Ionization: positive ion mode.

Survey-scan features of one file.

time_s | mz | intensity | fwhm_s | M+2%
946 | 705.690 | 3.8e1 | 4 | -
946 | 115.968 | 3.5e1 | 6 | -
946 | 195.127 | 3.3e1 | 3 | -
947 | 470.462 | 1.5e2 | 15 | -
947 | 660.620 | 1.4e2 | 11 | -
947 | 559.493 | 1.3e2 | 33 | -
947 | 517.438 | 1.2e2 | 6 | -
947 | 453.404 | 1.1e2 | 12 | -
947 | 672.616 | 1.0e2 | 3 | -
947 | 447.354 | 9.8e1 | 6 | -
947 | 435.362 | 9.5e1 | 41 | -
947 | 472.376 | 7.1e1 | 7 | -
947 | 393.309 | 5.3e1 | 7 | -
947 | 458.458 | 5.3e1 | 6 | -
947 | 921.696 | 3.1e1 | 5 | -
947 | 690.664 | 8.5e1 | 11 | -
947 | 443.329 | 8.0e1 | 7 | -
947 | 391.282 | 7.3e1 | 4 | -
947 | 790.572 | 5.2e1 | 4 | -
947 | 726.489 | 4.0e1 | 7 | -
948 | 423.353 | 1.2e2 | 26 | -
948 | 543.448 | 1.1e2 | 11 | -
948 | 645.587 | 1.0e2 | 4 | -
948 | 583.584 | 9.2e1 | 6 | -
948 | 473.366 | 9.0e1 | 3 | -
948 | 597.489 | 8.8e1 | 17 | -
948 | 442.430 | 7.6e1 | 17 | -
948 | 696.620 | 7.5e1 | 2 | -
948 | 363.276 | 7.2e1 | 11 | -
948 | 365.284 | 6.1e1 | 7 | -
948 | 351.270 | 6.0e1 | 17 | -
948 | 377.308 | 5.7e1 | 3 | -
948 | 616.441 | 5.5e1 | 4 | -
948 | 662.633 | 1.5e2 | 13 | -
948 | 626.557 | 1.4e2 | 6 | -
948 | 529.422 | 1.3e2 | 14 | -
948 | 545.475 | 1.3e2 | 5 | -
948 | 186.985 | 9.7e1 | 5 | -
948 | 688.647 | 8.8e1 | 13 | -
948 | 460.380 | 7.3e1 | 6 | -
948 | 409.348 | 7.3e1 | 18 | -
948 | 704.679 | 7.2e1 | 6 | -
948 | 541.429 | 5.7e1 | 6 | -
948 | 415.294 | 4.9e1 | 3 | -
948 | 444.353 | 4.5e1 | 16 | -
948 | 660.460 | 4.4e1 | 5 | -
948 | 653.662 | 4.3e1 | 8 | -
948 | 740.668 | 3.9e1 | 5 | -
949 | 573.505 | 1.4e2 | 6 | -
949 | 481.442 | 1.4e2 | 12 | -
949 | 617.568 | 1.2e2 | 29 | -
949 | 410.921 | 1.1e2 | 7 | -
949 | 689.667 | 4.4e1 | 4 | -
949 | 927.228 | 3.6e1 | 12 | -
949 | 406.927 | 1.5e2 | 8 | -
949 | 619.586 | 1.1e2 | 4 | -
949 | 474.395 | 8.4e1 | 11 | -
949 | 500.507 | 8.3e1 | 39 | -
949 | 433.345 | 8.2e1 | 24 | -
949 | 380.325 | 7.0e1 | 16 | -
949 | 431.324 | 5.7e1 | 5 | -
949 | 407.338 | 5.5e1 | 17 | -
950 | 424.372 | 1.4e2 | 7 | -
950 | 396.337 | 1.4e2 | 20 | -
950 | 502.426 | 1.2e2 | 26 | -
950 | 454.435 | 1.1e2 | 5 | -
950 | 517.446 | 1.0e2 | 4 | -
950 | 647.617 | 9.1e1 | 6 | -
950 | 668.595 | 8.9e1 | 7 | -
950 | 527.422 | 8.9e1 | 13 | -
950 | 486.392 | 7.7e1 | 18 | -
950 | 790.587 | 6.6e1 | 7 | -
950 | 145.958 | 5.0e1 | 16 | -
950 | 432.349 | 4.9e1 | 5 | -
950 | 245.882 | 4.7e1 | 6 | -
950 | 730.698 | 3.7e1 | 3 | -
950 | 417.323 | 3.0e1 | 4 | -
950 | 545.468 | 1.3e2 | 8 | -
950 | 658.498 | 1.2e2 | 16 | -
950 | 423.349 | 1.2e2 | 6 | -
950 | 436.375 | 1.0e2 | 7 | -
950 | 649.630 | 8.1e1 | 6 | -
950 | 555.449 | 7.6e1 | 8 | -
950 | 652.554 | 6.2e1 | 4 | -
950 | 322.293 | 3.6e1 | 10 | -
951 | 556.451 | 1.4e2 | 5 | -
951 | 450.397 | 1.3e2 | 28 | -
951 | 658.614 | 1.1e2 | 9 | -
951 | 335.277 | 1.0e2 | 55 | -
951 | 746.554 | 8.5e1 | 33 | -
951 | 540.431 | 7.8e1 | 9 | -
951 | 677.660 | 6.1e1 | 5 | -
951 | 489.337 | 5.6e1 | 4 | -
951 | 313.239 | 5.1e1 | 4 | -
951 | 355.293 | 4.6e1 | 9 | -
951 | 457.448 | 3.8e1 | 7 | -
951 | 491.428 | 1.3e2 | 32 | -
951 | 670.599 | 1.2e2 | 9 | -
951 | 479.424 | 1.1e2 | 3 | -
951 | 635.615 | 1.1e2 | 6 | -
